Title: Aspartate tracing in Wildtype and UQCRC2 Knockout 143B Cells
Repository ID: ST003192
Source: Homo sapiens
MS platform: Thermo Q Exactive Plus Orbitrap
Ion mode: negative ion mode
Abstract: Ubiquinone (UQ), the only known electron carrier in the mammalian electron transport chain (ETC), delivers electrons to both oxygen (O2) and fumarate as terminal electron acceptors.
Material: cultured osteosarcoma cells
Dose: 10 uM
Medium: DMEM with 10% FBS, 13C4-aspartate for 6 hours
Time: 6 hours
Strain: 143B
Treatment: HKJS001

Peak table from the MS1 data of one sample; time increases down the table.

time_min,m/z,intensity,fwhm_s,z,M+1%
7.09,149.044,3.3e4,20,-,-
7.09,341.171,3.1e4,13,-,-
7.09,195.138,3.1e4,16,-,-
7.09,150.055,2.7e4,15,-,-
7.09,242.040,1.1e5,28,-,-
7.11,151.060,9.1e4,19,-,-
7.11,258.014,4.9e4,26,-,-
7.11,105.018,4.5e4,26,-,-
7.11,187.060,4.3e4,95,-,-
7.11,100.039,3.9e4,71,-,-
7.11,109.028,3.9e4,196,-,-
7.11,213.026,3.1e4,13,-,-
7.11,125.034,2.9e4,23,-,-
7.11,127.050,2.5e4,12,-,-
7.11,214.018,2.4e4,7,-,-
7.14,260.038,6.5e4,25,-,-
7.14,150.066,5.3e4,13,-,-
7.14,413.136,4.7e4,26,1,16
7.14,125.898,4.2e4,17,-,-
7.14,308.012,3.7e4,28,-,-
7.14,149.059,2.7e4,7,-,-
7.14,163.075,2.6e4,15,-,-
7.14,201.149,2.5e4,10,-,-
7.16,101.023,2.3e5,12,-,-
7.16,132.055,2.0e5,15,-,-
7.16,90.008,1.9e5,65,-,-
7.16,145.050,1.3e5,7,-,-
7.16,130.040,9.8e4,6,-,-
7.16,120.055,9.0e4,9,-,-
7.16,118.040,8.5e4,13,-,-
7.16,148.050,8.1e4,13,-,-
7.16,92.024,6.8e4,16,-,-
7.16,121.051,6.4e4,12,-,-
7.16,134.035,6.3e4,13,-,-
7.16,123.055,5.9e4,45,-,-
7.16,105.044,5.7e4,13,-,-
7.16,134.046,5.7e4,7,-,-
7.16,122.035,5.5e4,6,-,-
7.16,189.076,4.7e4,7,-,-
7.16,136.039,4.3e4,145,-,-
7.16,162.066,4.3e4,13,-,-
7.16,124.050,4.1e4,12,-,-
7.16,183.065,3.1e4,19,-,-
7.16,144.055,2.9e4,6,-,-
7.16,173.045,2.5e4,7,-,-
7.16,195.102,2.5e4,7,-,-
7.19,246.109,4.9e4,29,-,-
7.19,326.010,2.6e4,28,-,-
7.19,154.050,2.4e4,6,-,-
7.21,215.055,2.9e4,29,-,-
7.21,133.086,2.9e4,16,-,-
7.21,93.030,2.7e4,12,-,-
7.24,157.115,7.0e4,26,-,-
7.24,162.958,3.3e4,9,-,-
7.24,152.070,2.9e4,34,-,-
7.24,127.896,2.3e4,10,-,-
7.26,108.020,3.7e4,10,-,-
7.26,196.073,3.6e4,15,-,-
7.26,172.097,2.8e4,12,-,-
7.26,355.097,3.2e4,36,-,-
7.28,377.142,4.5e4,39,-,-
7.28,155.946,4.1e4,73,-,-
7.28,186.157,3.1e4,34,-,-
7.28,132.029,3.0e4,13,-,-
7.28,93.000,2.9e4,33,-,-
7.28,191.107,2.8e4,7,-,-
7.28,126.091,2.3e4,13,-,-
7.31,162.039,4.7e4,15,-,-
7.31,170.081,4.3e4,135,-,-
7.31,149.059,3.2e4,13,-,-
7.31,164.107,3.1e4,47,-,-
7.31,152.034,2.3e4,17,-,-
7.31,140.034,2.3e4,9,-,-
7.33,83.024,1.3e5,6,-,-
7.33,173.092,1.2e5,16,-,-
7.33,148.050,6.2e4,6,-,-
7.33,140.964,5.6e4,38,-,-
7.33,268.071,5.6e4,31,-,-
7.33,400.129,3.7e4,17,-,-
7.33,108.020,3.6e4,6,-,-
7.33,236.870,3.1e4,16,-,-
7.33,184.061,2.9e4,6,-,-
7.33,93.008,2.8e4,9,-,-
7.33,113.034,2.8e4,12,-,-
7.33,187.106,2.8e4,16,-,-
7.36,95.979,8.6e4,119,-,-
7.36,170.089,2.3e4,16,-,-
7.38,98.023,1.8e5,17,-,-
7.38,245.114,5.3e4,15,-,-
7.38,156.065,4.6e4,77,-,-
7.38,171.076,4.6e4,20,-,-
7.38,162.959,4.4e4,7,-,-
7.38,125.899,3.8e4,12,-,-
7.38,76.990,3.1e4,10,-,-
7.38,290.088,3.0e4,19,-,-
7.38,120.044,2.9e4,34,-,-
7.38,166.086,2.4e4,9,-,-
7.41,164.037,1.7e5,15,-,-
7.41,157.129,7.1e4,19,-,-
7.41,168.910,4.1e4,38,-,-
